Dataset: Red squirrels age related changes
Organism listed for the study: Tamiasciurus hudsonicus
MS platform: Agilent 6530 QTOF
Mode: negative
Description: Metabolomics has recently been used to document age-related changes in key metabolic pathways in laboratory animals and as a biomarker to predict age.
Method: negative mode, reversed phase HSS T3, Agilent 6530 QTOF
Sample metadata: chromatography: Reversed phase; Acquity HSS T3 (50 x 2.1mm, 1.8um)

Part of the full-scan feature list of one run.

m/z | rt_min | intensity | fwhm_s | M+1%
533.239 | 18.24 | 1.7e3 | 5 | 35
366.900 | 18.25 | 2.7e3 | 22 | -
385.236 | 18.25 | 4.5e3 | 5 | 30
371.180 | 18.27 | 1.6e3 | 22 | -
213.149 | 18.30 | 8.3e3 | 5 | 13
288.619 | 18.30 | 1.9e3 | 7 | -
471.241 | 18.30 | 1.5e3 | 10 | 34
255.160 | 18.30 | 5.4e3 | 6 | 21
412.966 | 18.35 | 2.1e3 | 11 | -
180.973 | 18.35 | 2.6e3 | 251 | -
368.973 | 18.35 | 1.5e3 | 11 | -
541.339 | 18.36 | 6.1e3 | 5 | 31
531.310 | 18.36 | 2.2e3 | 5 | 42
478.198 | 18.38 | 1.9e3 | 5 | 33
173.926 | 18.38 | 1.5e3 | 47 | -
539.251 | 18.40 | 8.9e3 | 6 | 30
370.178 | 18.40 | 3.4e3 | 19 | -
583.312 | 18.41 | 3.3e3 | 5 | 38
537.327 | 18.41 | 2.1e3 | 5 | 26
357.206 | 18.43 | 1.6e3 | 6 | 24
599.251 | 18.44 | 3.6e3 | 5 | 41
415.215 | 18.46 | 2.0e3 | 15 | -
397.208 | 18.47 | 1.7e3 | 25 | -
653.224 | 18.50 | 1.6e3 | 5 | 49
213.150 | 18.52 | 3.4e3 | 5 | 12
581.243 | 18.52 | 1.4e3 | 5 | -
301.121 | 18.55 | 2.2e3 | 5 | 17
300.200 | 18.55 | 2.8e3 | 5 | 24
511.257 | 18.56 | 2.3e3 | 20 | -
237.149 | 18.56 | 1.5e3 | 4 | -
134.864 | 18.57 | 1.6e3 | 15 | -
254.623 | 18.58 | 2.7e3 | 13 | -
459.202 | 18.58 | 2.5e3 | 5 | 47
283.112 | 18.58 | 1.6e3 | 17 | -
514.285 | 18.59 | 8.5e3 | 9 | 34
449.166 | 18.59 | 1.8e3 | 5 | 32
248.960 | 18.59 | 1.5e3 | 100 | -
224.564 | 18.60 | 2.3e3 | 29 | -
447.135 | 18.60 | 9.5e3 | 10 | 21
567.317 | 18.60 | 3.0e3 | 5 | 34
265.853 | 18.61 | 1.5e3 | 22 | -
134.892 | 18.62 | 2.2e3 | 79 | -
333.207 | 18.65 | 6.4e3 | 17 | 25
427.215 | 18.66 | 2.5e3 | 16 | -
215.869 | 18.66 | 1.8e3 | 19 | -
215.165 | 18.67 | 2.2e3 | 5 | -
269.839 | 18.68 | 1.8e3 | 15 | -
242.946 | 18.69 | 2.0e3 | 15 | -
233.861 | 18.69 | 1.4e3 | 38 | -
369.182 | 18.70 | 3.2e3 | 3 | 28
321.148 | 18.70 | 3.3e3 | 19 | 21
257.819 | 18.70 | 2.1e3 | 33 | -
163.897 | 18.70 | 2.0e3 | 132 | -
565.302 | 18.72 | 7.0e3 | 5 | 40
242.948 | 18.72 | 1.7e3 | 6 | -
335.222 | 18.72 | 1.5e3 | 5 | -
541.338 | 18.75 | 5.0e3 | 5 | 42
309.206 | 18.75 | 3.8e3 | 5 | 19
531.310 | 18.76 | 2.0e3 | 4 | 41
407.278 | 18.76 | 2.0e3 | 5 | 23
134.888 | 18.77 | 2.5e3 | 6 | -
395.242 | 18.78 | 1.4e3 | 3 | 39
581.241 | 18.79 | 8.0e3 | 5 | 36
352.222 | 18.79 | 2.4e3 | 7 | -
448.306 | 18.80 | 3.1e3 | 5 | 31
419.212 | 18.80 | 1.5e3 | 4 | 35
497.276 | 18.81 | 1.1e4 | 5 | 32
351.218 | 18.81 | 9.5e3 | 7 | -
567.315 | 18.82 | 6.0e3 | 5 | 31
257.176 | 18.82 | 4.4e3 | 5 | 21
446.291 | 18.85 | 9.8e3 | 5 | 30
514.283 | 18.85 | 1.6e3 | 6 | -
527.190 | 18.86 | 1.8e3 | 5 | -
347.065 | 18.86 | 1.5e3 | 6 | -
335.111 | 18.87 | 1.0e4 | 6 | 17
325.083 | 18.87 | 4.4e3 | 5 | 18
223.134 | 18.87 | 3.2e3 | 5 | -
357.093 | 18.87 | 2.6e3 | 5 | 22
557.238 | 18.87 | 2.1e3 | 4 | 36
289.109 | 18.88 | 3.1e3 | 6 | -
351.077 | 18.88 | 1.7e3 | 5 | 19
565.302 | 18.90 | 3.5e3 | 6 | 38
431.228 | 18.91 | 1.5e3 | 5 | -
242.947 | 18.93 | 1.6e3 | 12 | -
331.117 | 18.94 | 4.2e3 | 4 | 25
321.086 | 18.94 | 1.9e3 | 5 | -
253.083 | 18.97 | 6.5e3 | 5 | 15
353.233 | 18.98 | 3.9e3 | 9 | -
351.218 | 18.99 | 9.7e3 | 6 | 26
365.210 | 18.99 | 6.4e3 | 8 | 21
465.245 | 18.99 | 3.7e3 | 5 | 36
387.194 | 18.99 | 2.9e3 | 7 | 33
454.098 | 18.99 | 1.6e3 | 6 | -
389.201 | 18.99 | 1.5e3 | 8 | -
397.219 | 19.00 | 6.0e3 | 7 | 24
418.122 | 19.00 | 2.0e3 | 7 | 41
509.275 | 19.02 | 5.1e3 | 4 | -
266.104 | 19.02 | 2.4e3 | 5 | -
624.339 | 19.03 | 6.7e3 | 6 | 43
357.208 | 19.03 | 2.7e3 | 8 | 26
311.222 | 19.03 | 2.0e3 | 4 | 27
335.082 | 19.05 | 1.9e3 | 5 | -
273.111 | 19.05 | 7.2e3 | 5 | 19
341.099 | 19.05 | 2.6e3 | 6 | 28
263.085 | 19.05 | 1.6e3 | 3 | -
334.051 | 19.05 | 1.5e3 | 4 | -
701.464 | 19.06 | 4.0e3 | 4 | 42
335.078 | 19.06 | 2.3e3 | 4 | 22
531.309 | 19.07 | 1.1e4 | 4 | -
333.207 | 19.07 | 1.0e4 | 5 | 25
627.286 | 19.07 | 4.9e3 | 5 | 41
533.305 | 19.07 | 4.8e3 | 6 | 28
161.133 | 19.07 | 4.6e3 | 5 | 19
369.183 | 19.07 | 2.2e3 | 7 | 25
335.223 | 19.08 | 7.7e3 | 6 | 23
329.177 | 19.08 | 2.1e3 | 3 | -
134.892 | 19.09 | 2.3e3 | 36 | -
532.293 | 19.11 | 6.6e3 | 3 | -
522.261 | 19.11 | 2.6e3 | 5 | 35
564.229 | 19.11 | 1.9e3 | 5 | 39
431.185 | 19.15 | 8.1e3 | 5 | 28
421.156 | 19.16 | 9.9e3 | 5 | 23
479.265 | 19.17 | 2.2e3 | 5 | 36
205.840 | 19.18 | 1.4e3 | 8 | -
323.164 | 19.19 | 3.4e3 | 12 | 15
367.213 | 19.20 | 2.3e3 | 7 | -
359.223 | 19.20 | 1.7e3 | 7 | -
579.278 | 19.22 | 2.0e3 | 5 | -
397.207 | 19.22 | 1.8e3 | 19 | 27
567.318 | 19.25 | 7.6e3 | 5 | 39
646.320 | 19.25 | 1.6e3 | 6 | -
610.359 | 19.26 | 2.4e3 | 4 | 43
269.175 | 19.28 | 1.7e3 | 7 | -
239.069 | 19.29 | 2.9e3 | 5 | -
375.217 | 19.30 | 2.5e3 | 7 | 25
351.217 | 19.33 | 4.5e3 | 5 | -
491.286 | 19.34 | 1.7e3 | 5 | 34
257.176 | 19.35 | 6.4e3 | 4 | 17
285.126 | 19.35 | 5.2e3 | 17 | 19
464.302 | 19.36 | 6.5e3 | 5 | 30
353.232 | 19.37 | 4.1e3 | 6 | -
367.213 | 19.37 | 3.4e3 | 5 | 28
453.252 | 19.37 | 2.4e3 | 5 | 29
255.823 | 19.37 | 1.5e3 | 13 | -
510.254 | 19.38 | 7.5e3 | 45 | -
610.358 | 19.38 | 3.0e3 | 5 | 41
254.623 | 19.39 | 3.0e3 | 38 | 30
257.819 | 19.41 | 1.7e3 | 35 | -
411.231 | 19.42 | 1.7e3 | 4 | -
134.865 | 19.42 | 1.4e3 | 10 | -
273.207 | 19.43 | 2.2e3 | 5 | 20
400.223 | 19.43 | 1.7e3 | 14 | -
421.233 | 19.45 | 1.9e3 | 9 | -
399.221 | 19.45 | 6.2e3 | 17 | -
351.217 | 19.47 | 5.1e3 | 5 | 25
431.264 | 19.47 | 1.7e3 | 8 | 33
391.286 | 19.48 | 4.2e3 | 5 | 29
459.272 | 19.48 | 1.8e3 | 5 | 35
242.949 | 19.49 | 1.6e3 | 11 | -
489.274 | 19.50 | 2.3e3 | 5 | 29
472.246 | 19.50 | 1.5e3 | 18 | -
255.823 | 19.51 | 1.6e3 | 30 | -
583.310 | 19.52 | 2.8e3 | 4 | 34
304.152 | 19.53 | 1.6e3 | 9 | -
609.312 | 19.54 | 1.1e4 | 8 | 32
134.893 | 19.54 | 2.8e3 | 13 | -
646.319 | 19.54 | 2.5e3 | 5 | 45
238.079 | 19.54 | 2.4e3 | 8 | -
242.946 | 19.54 | 1.9e3 | 39 | -
631.293 | 19.54 | 1.8e3 | 7 | 45
471.243 | 19.55 | 5.0e3 | 17 | -
337.236 | 19.55 | 2.5e3 | 5 | 23
205.840 | 19.55 | 2.5e3 | 34 | -
556.326 | 19.56 | 1.1e4 | 5 | 31
281.175 | 19.56 | 1.6e3 | 13 | 23
546.297 | 19.57 | 2.2e3 | 5 | 30
641.353 | 19.57 | 1.9e3 | 5 | 47
359.223 | 19.58 | 8.8e3 | 24 | 27
427.213 | 19.58 | 1.9e3 | 11 | 27
215.869 | 19.58 | 1.7e3 | 34 | -
529.268 | 19.59 | 2.8e3 | 44 | -
493.244 | 19.60 | 8.3e3 | 5 | 40
566.333 | 19.60 | 2.7e3 | 5 | 42
279.867 | 19.60 | 1.4e3 | 31 | -
528.264 | 19.61 | 8.0e3 | 58 | -
580.325 | 19.65 | 4.7e3 | 5 | 32
129.936 | 19.66 | 1.7e3 | 39 | -
995.660 | 19.68 | 2.4e3 | 3 | 77
353.232 | 19.68 | 1.5e3 | 6 | -
371.199 | 19.70 | 2.6e3 | 9 | 27
403.211 | 19.71 | 3.0e3 | 7 | 30
347.170 | 19.71 | 2.0e3 | 7 | 18
498.930 | 19.73 | 7.5e3 | 15 | 11
311.222 | 19.73 | 4.2e3 | 5 | 23
627.374 | 19.73 | 3.5e3 | 5 | 41
207.836 | 19.75 | 2.3e3 | 32 | -
119.908 | 19.75 | 1.8e3 | 35 | -
225.065 | 19.76 | 2.0e3 | 78 | -
351.217 | 19.77 | 4.0e3 | 9 | 24
361.234 | 19.77 | 1.7e3 | 6 | 31
